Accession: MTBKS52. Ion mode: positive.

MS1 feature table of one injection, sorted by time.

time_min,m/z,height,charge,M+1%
6.38,111.983,1.9e1,-,-
6.39,177.060,2.2e1,-,-
6.39,102.015,9.7e0,-,-
6.40,873.183,3.3e1,1,52
6.40,114.974,1.4e1,-,-
6.41,124.963,5.1e0,-,-
6.42,797.271,2.1e1,-,-
6.42,142.966,1.2e1,-,-
6.42,111.525,6.2e0,-,-
6.43,155.002,4.3e1,-,-
6.43,284.079,7.1e0,-,-
6.44,128.952,3.4e1,-,-
6.44,158.007,2.3e1,-,-
6.44,111.981,1.8e1,-,-
6.44,102.093,2.5e1,-,-
6.45,139.966,1.2e1,-,-
6.46,186.959,3.8e1,-,-
6.47,100.509,2.1e1,-,-
6.48,155.005,3.5e1,-,-
6.48,182.991,2.2e1,-,-
6.49,258.888,1.0e1,-,-
6.49,142.960,8.2e0,-,-
6.49,807.330,6.1e0,-,-
6.50,153.129,5.1e0,-,-
6.51,111.524,8.1e0,-,-
6.51,113.018,6.1e0,-,-
6.52,145.969,6.9e0,-,-
6.53,111.985,1.6e1,-,-
6.53,241.888,1.3e1,-,-
6.54,158.010,1.4e1,-,-
6.54,114.975,1.2e1,-,-
6.54,137.988,8.9e0,-,-
6.55,155.000,3.6e1,-,-
6.55,145.937,1.2e1,-,-
6.55,201.014,2.4e1,-,-
6.56,102.092,2.1e1,-,-
6.57,185.986,1.7e1,-,-
6.59,169.981,1.4e1,-,-
6.59,112.520,8.1e0,-,-
6.59,213.886,5.1e0,-,-
